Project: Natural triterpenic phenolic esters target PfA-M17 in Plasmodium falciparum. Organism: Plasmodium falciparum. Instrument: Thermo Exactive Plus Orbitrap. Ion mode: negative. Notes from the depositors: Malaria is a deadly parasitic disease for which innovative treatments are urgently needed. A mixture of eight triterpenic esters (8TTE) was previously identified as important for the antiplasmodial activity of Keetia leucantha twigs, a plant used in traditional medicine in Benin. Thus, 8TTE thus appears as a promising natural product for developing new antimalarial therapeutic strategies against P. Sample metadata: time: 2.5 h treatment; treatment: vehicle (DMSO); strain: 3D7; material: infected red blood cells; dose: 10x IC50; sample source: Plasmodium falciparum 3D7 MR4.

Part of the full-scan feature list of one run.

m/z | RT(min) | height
134.034 | 4.23 | 4.2e5
214.032 | 4.25 | 1.5e6
87.045 | 4.28 | 3.2e6
116.928 | 4.30 | 7.3e5
87.045 | 4.32 | 3.1e6
171.040 | 4.33 | 1.6e6
189.051 | 4.33 | 1.2e6
155.001 | 4.35 | 6.4e5
243.097 | 4.36 | 9.1e5
141.016 | 4.37 | 3.6e6
382.171 | 4.37 | 1.2e6
87.045 | 4.38 | 3.3e6
146.045 | 4.38 | 1.2e6
116.928 | 4.40 | 6.6e5
141.016 | 4.42 | 4.1e6
87.045 | 4.44 | 3.1e6
246.072 | 4.48 | 9.0e5
96.969 | 4.48 | 4.0e5
87.045 | 4.49 | 3.3e6
132.030 | 4.51 | 4.1e6
87.045 | 4.51 | 3.3e6
87.045 | 4.53 | 3.5e6
87.045 | 4.58 | 3.2e6
116.928 | 4.59 | 6.9e5
87.045 | 4.60 | 3.5e6
155.001 | 4.60 | 8.9e5
96.969 | 4.60 | 4.7e5
132.030 | 4.62 | 1.4e6
87.045 | 4.68 | 3.3e6
96.969 | 4.70 | 4.8e5
116.928 | 4.72 | 6.7e5
96.969 | 4.73 | 5.1e5
155.001 | 4.74 | 8.7e5
87.045 | 4.78 | 3.3e6
132.030 | 4.82 | 5.5e5
96.969 | 4.82 | 5.2e5
116.928 | 4.83 | 6.4e5
87.045 | 4.85 | 3.7e6
87.045 | 4.87 | 3.5e6
233.077 | 4.87 | 6.2e5
87.045 | 4.89 | 3.6e6
87.045 | 4.93 | 3.6e6
116.928 | 4.95 | 6.2e5
87.045 | 4.97 | 3.7e6
155.001 | 4.99 | 8.1e5
87.045 | 5.01 | 3.5e6
333.058 | 5.04 | 4.9e5
203.066 | 5.04 | 4.2e5
299.005 | 5.04 | 4.2e5
258.037 | 5.09 | 4.8e5
141.016 | 5.10 | 4.1e6
201.025 | 5.12 | 7.4e5
217.002 | 5.16 | 2.8e6
258.037 | 5.18 | 1.0e6
116.928 | 5.20 | 5.7e5
241.011 | 5.21 | 3.2e6
272.088 | 5.23 | 5.2e5
155.001 | 5.26 | 7.9e5
290.098 | 5.27 | 5.1e5
158.118 | 5.35 | 4.6e5
223.019 | 5.48 | 8.0e5
314.977 | 5.49 | 3.9e5
249.977 | 5.50 | 9.8e5
208.912 | 5.50 | 4.5e5
418.831 | 5.50 | 3.9e5
116.928 | 5.54 | 5.8e5
232.974 | 5.60 | 3.3e6
267.071 | 5.63 | 3.9e5
158.118 | 5.71 | 4.4e5
116.928 | 5.77 | 5.6e5
447.061 | 5.85 | 9.4e5
196.053 | 5.85 | 5.3e5
116.928 | 5.87 | 5.3e5
277.053 | 5.87 | 4.0e5
196.053 | 5.94 | 4.1e5
116.928 | 5.96 | 5.4e5
179.055 | 6.04 | 1.1e6
246.073 | 6.07 | 1.5e6
155.001 | 6.07 | 7.1e5
165.074 | 6.08 | 2.4e6
135.029 | 6.09 | 4.9e5
87.045 | 6.12 | 3.1e6
87.045 | 6.14 | 3.1e6
87.045 | 6.17 | 3.1e6
87.045 | 6.20 | 3.2e6
247.092 | 6.21 | 9.1e5
155.001 | 6.24 | 8.4e5
116.928 | 6.24 | 4.2e5
141.016 | 6.25 | 3.7e6
87.045 | 6.25 | 3.3e6
267.072 | 6.27 | 5.9e5
87.045 | 6.31 | 3.1e6
87.045 | 6.33 | 3.1e6
141.016 | 6.35 | 3.8e6
87.045 | 6.36 | 3.3e6
87.045 | 6.37 | 3.2e6
141.016 | 6.39 | 3.7e6
87.045 | 6.39 | 3.3e6
141.016 | 6.42 | 4.0e6
87.045 | 6.45 | 3.4e6
269.074 | 6.45 | 6.0e5
87.045 | 6.48 | 3.4e6
547.119 | 6.49 | 4.2e5
158.118 | 6.58 | 7.5e5
155.001 | 6.58 | 7.2e5
245.042 | 6.59 | 8.6e5
304.114 | 6.60 | 6.0e5
87.045 | 6.61 | 3.5e6
211.000 | 6.61 | 8.3e5
87.044 | 6.67 | 3.3e6
87.045 | 6.68 | 3.4e6
87.045 | 6.72 | 3.4e6
547.119 | 6.73 | 4.8e5
158.118 | 6.75 | 9.8e5
87.045 | 6.77 | 3.5e6
206.084 | 6.79 | 2.0e6
247.092 | 6.93 | 2.4e6
158.118 | 6.93 | 1.1e6
158.118 | 6.95 | 1.2e6
249.977 | 6.95 | 6.5e5
285.253 | 6.95 | 4.1e5
383.113 | 7.01 | 1.5e6
87.045 | 7.02 | 3.7e6
304.114 | 7.03 | 7.9e5
467.033 | 7.03 | 6.2e5
202.144 | 7.04 | 1.5e6
96.969 | 7.05 | 3.9e5
87.045 | 7.06 | 3.9e6
155.001 | 7.09 | 7.4e5
96.969 | 7.10 | 2.2e6
304.229 | 7.10 | 2.1e6
274.201 | 7.10 | 6.7e5
286.165 | 7.10 | 6.6e5
269.186 | 7.10 | 5.5e5
303.232 | 7.10 | 5.2e5
303.227 | 7.10 | 4.3e5
235.117 | 7.10 | 3.9e5
188.128 | 7.11 | 2.0e6
158.118 | 7.11 | 1.8e6
229.191 | 7.11 | 8.2e5
290.213 | 7.11 | 8.1e5
289.212 | 7.11 | 7.3e5
234.975 | 7.11 | 3.9e5
172.133 | 7.12 | 2.5e6
140.976 | 7.12 | 1.1e6
237.090 | 7.12 | 5.4e5
280.184 | 7.12 | 5.4e5
178.972 | 7.13 | 2.7e6
89.024 | 7.13 | 8.0e5
139.979 | 7.13 | 6.4e5
110.975 | 7.13 | 5.7e5
193.034 | 7.13 | 5.1e5
119.034 | 7.13 | 4.7e5
216.927 | 7.14 | 1.8e6
314.904 | 7.14 | 1.5e6
174.946 | 7.14 | 1.1e6
412.880 | 7.15 | 1.6e6
116.928 | 7.15 | 1.3e6
122.965 | 7.15 | 8.8e5
196.894 | 7.15 | 5.3e5
166.972 | 7.15 | 4.0e5
510.856 | 7.16 | 8.7e5
608.833 | 7.16 | 5.1e5
194.940 | 7.18 | 3.1e6
176.930 | 7.18 | 8.1e5
194.936 | 7.18 | 4.8e5
496.861 | 7.18 | 4.4e5
121.969 | 7.18 | 4.2e5
156.990 | 7.19 | 2.5e6
122.965 | 7.19 | 1.2e6
204.123 | 7.19 | 3.9e5
139.979 | 7.19 | 1.2e6
219.945 | 7.19 | 4.2e5
220.942 | 7.20 | 1.6e6
195.949 | 7.21 | 1.9e6
158.924 | 7.21 | 1.6e6
194.558 | 7.21 | 6.9e5
490.879 | 7.21 | 6.8e5
537.736 | 7.21 | 5.3e5
684.827 | 7.22 | 2.5e6
782.804 | 7.22 | 5.4e5
194.952 | 7.23 | 9.2e5
194.935 | 7.24 | 7.5e5
194.957 | 7.24 | 6.6e5
293.059 | 7.24 | 3.8e5
132.946 | 7.25 | 9.3e5
194.954 | 7.25 | 9.2e5
119.034 | 7.25 | 6.7e5
141.016 | 7.27 | 9.8e5
178.972 | 7.27 | 9.4e5
89.024 | 7.27 | 5.2e5
134.943 | 7.28 | 8.8e5
289.212 | 7.28 | 7.1e5
194.941 | 7.29 | 2.1e6
216.927 | 7.29 | 8.3e5
187.000 | 7.30 | 6.7e5
211.073 | 7.30 | 5.7e5
178.972 | 7.31 | 1.8e6
141.016 | 7.32 | 1.9e6
265.167 | 7.32 | 6.9e5
110.975 | 7.32 | 5.3e5
231.097 | 7.32 | 4.8e5
89.024 | 7.33 | 8.1e5
249.173 | 7.33 | 6.6e5
208.951 | 7.33 | 6.5e5
250.157 | 7.33 | 5.4e5
155.001 | 7.33 | 4.9e5
284.154 | 7.33 | 4.4e5
134.894 | 7.34 | 1.9e6
216.091 | 7.34 | 1.2e6
177.039 | 7.34 | 8.3e5
122.975 | 7.34 | 6.6e5
136.891 | 7.34 | 5.4e5
204.091 | 7.35 | 9.1e5
314.904 | 7.35 | 6.6e5
197.807 | 7.36 | 3.4e6
195.810 | 7.36 | 2.8e6
154.927 | 7.36 | 1.2e6
356.998 | 7.37 | 1.4e6
304.113 | 7.37 | 6.4e5
92.927 | 7.37 | 5.3e5
156.924 | 7.37 | 4.2e5
454.974 | 7.37 | 4.1e5
134.942 | 7.42 | 1.0e6
119.034 | 7.45 | 4.3e5
146.045 | 7.46 | 4.6e5
87.045 | 7.47 | 3.9e6
146.045 | 7.49 | 1.4e6
92.927 | 7.55 | 5.3e5
94.925 | 7.55 | 3.8e5
144.034 | 7.56 | 5.4e5
253.100 | 7.56 | 3.9e5
260.153 | 7.59 | 2.1e6
125.000 | 7.64 | 6.7e5
195.810 | 7.65 | 1.6e6
194.945 | 7.66 | 8.9e5
204.091 | 7.66 | 8.4e5
146.982 | 7.66 | 8.4e5
197.807 | 7.67 | 2.7e6
157.025 | 7.67 | 2.3e6
128.035 | 7.68 | 3.0e6
179.055 | 7.68 | 1.9e6
119.034 | 7.68 | 1.3e6
229.011 | 7.68 | 1.1e6
187.041 | 7.68 | 5.5e5
203.066 | 7.68 | 4.6e5
125.000 | 7.69 | 4.0e6
201.037 | 7.69 | 2.7e6
187.000 | 7.69 | 2.1e6
134.894 | 7.69 | 1.3e6
289.032 | 7.69 | 8.8e5
134.943 | 7.69 | 5.7e5
171.027 | 7.70 | 3.6e6
155.001 | 7.70 | 1.8e6
103.040 | 7.70 | 1.2e6
146.982 | 7.71 | 3.0e6
129.038 | 7.71 | 2.2e6
164.011 | 7.71 | 1.6e6
259.021 | 7.71 | 1.3e6
94.980 | 7.71 | 6.9e5
128.037 | 7.72 | 6.6e5
122.975 | 7.72 | 4.4e5
144.029 | 7.74 | 2.7e6
103.040 | 7.74 | 2.1e6
155.001 | 7.75 | 2.0e6
257.077 | 7.75 | 7.5e5
226.011 | 7.76 | 1.8e6
126.019 | 7.76 | 1.8e6
185.993 | 7.76 | 1.7e6
210.037 | 7.76 | 1.2e6
144.029 | 7.77 | 2.8e6
194.945 | 7.77 | 8.4e5
128.037 | 7.78 | 1.3e6
94.925 | 7.79 | 8.6e5
250.157 | 7.79 | 6.0e5
116.972 | 7.80 | 1.6e6
216.092 | 7.81 | 2.9e6
92.927 | 7.83 | 1.3e6
103.040 | 7.84 | 3.5e6
116.972 | 7.84 | 1.8e6
217.047 | 7.84 | 4.0e5
178.972 | 7.86 | 1.8e6
228.964 | 7.86 | 1.6e6
217.002 | 7.86 | 1.6e6
343.018 | 7.86 | 8.8e5
206.982 | 7.86 | 6.8e5
253.008 | 7.87 | 1.2e6
268.982 | 7.87 | 1.2e6
230.961 | 7.87 | 5.5e5
197.058 | 7.89 | 4.1e5
154.927 | 7.90 | 2.4e6
321.230 | 7.90 | 1.1e6
284.154 | 7.90 | 9.3e5
156.924 | 7.90 | 8.3e5
116.928 | 7.90 | 6.8e5
272.154 | 7.90 | 4.3e5
266.152 | 7.90 | 3.9e5
265.167 | 7.90 | 8.6e5
252.172 | 7.90 | 7.7e5
287.051 | 7.90 | 7.3e5
194.058 | 7.90 | 4.2e5
92.927 | 7.92 | 1.6e6
94.925 | 7.93 | 1.1e6
147.029 | 7.93 | 7.5e5
116.972 | 7.94 | 2.4e6
178.972 | 7.94 | 2.1e6
267.064 | 7.95 | 1.1e6
322.169 | 7.96 | 4.2e5
159.102 | 8.01 | 4.4e5
89.024 | 8.02 | 2.8e6
116.972 | 8.02 | 2.5e6
92.927 | 8.05 | 1.7e6
334.032 | 8.05 | 1.5e6
197.039 | 8.05 | 7.1e5
211.000 | 8.05 | 5.9e5
246.977 | 8.05 | 4.2e5
110.985 | 8.08 | 1.6e6
247.092 | 8.11 | 3.2e6
110.985 | 8.11 | 2.4e6
283.069 | 8.11 | 4.1e5
265.049 | 8.12 | 9.0e5
89.024 | 8.13 | 2.5e6
195.042 | 8.13 | 1.9e6
168.943 | 8.13 | 7.0e5
192.987 | 8.13 | 5.1e5
213.070 | 8.23 | 8.0e5
217.082 | 8.24 | 1.0e6
211.073 | 8.25 | 2.5e6
116.972 | 8.25 | 2.5e6
194.094 | 8.25 | 1.9e6
160.998 | 8.25 | 1.5e6
196.091 | 8.25 | 6.5e5
198.975 | 8.25 | 3.9e5
114.895 | 8.29 | 6.9e5
162.995 | 8.29 | 4.8e5
319.042 | 8.29 | 4.6e5
116.893 | 8.30 | 6.4e5
89.024 | 8.32 | 2.5e6
239.058 | 8.33 | 6.6e5
285.084 | 8.34 | 4.8e5
325.114 | 8.35 | 2.1e6
160.061 | 8.36 | 4.6e5
328.057 | 8.37 | 1.7e6
178.972 | 8.37 | 1.5e6
89.024 | 8.43 | 2.2e6
237.090 | 8.43 | 3.9e5
116.972 | 8.46 | 1.9e6
178.972 | 8.48 | 1.8e6
127.001 | 8.48 | 1.7e6
201.024 | 8.48 | 1.1e6
217.002 | 8.49 | 2.2e6
267.064 | 8.49 | 4.8e5
209.003 | 8.49 | 3.8e5
89.024 | 8.53 | 2.3e6
89.024 | 8.54 | 2.2e6
228.159 | 8.55 | 4.4e5
223.019 | 8.57 | 3.8e6
178.972 | 8.57 | 1.9e6
127.001 | 8.57 | 1.7e6
142.019 | 8.57 | 1.1e6
150.055 | 8.57 | 4.1e5
299.005 | 8.57 | 4.0e5
185.042 | 8.58 | 3.2e6
89.024 | 8.58 | 2.4e6
216.159 | 8.58 | 6.9e5
305.022 | 8.58 | 5.0e5
171.006 | 8.58 | 4.6e5
158.081 | 8.63 | 6.0e5
127.001 | 8.64 | 1.7e6
127.001 | 8.66 | 1.6e6
121.031 | 8.67 | 5.1e5
259.021 | 8.70 | 1.8e6
156.990 | 8.74 | 1.2e6
130.050 | 8.75 | 1.3e6
289.032 | 8.78 | 7.6e5
169.047 | 8.79 | 1.1e6
235.117 | 8.79 | 9.2e5
155.001 | 8.80 | 1.4e6
217.107 | 8.81 | 9.7e5
159.065 | 8.82 | 1.1e6
155.032 | 8.82 | 6.8e5
113.021 | 8.82 | 4.5e5
218.139 | 8.83 | 3.8e6
158.118 | 8.83 | 2.9e6
219.086 | 8.83 | 2.7e6
200.165 | 8.83 | 2.3e6
181.009 | 8.83 | 1.2e6
100.040 | 8.83 | 1.0e6
99.006 | 8.83 | 1.0e6
276.217 | 8.84 | 4.5e5
214.180 | 8.86 | 2.4e6
230.175 | 8.86 | 5.1e5
143.991 | 8.88 | 1.1e6
124.983 | 8.91 | 2.0e6
188.017 | 8.91 | 1.5e6
119.946 | 8.91 | 6.2e5
143.991 | 8.92 | 3.2e6
97.965 | 8.92 | 6.8e5
225.993 | 8.92 | 4.2e5
174.001 | 8.92 | 4.0e5
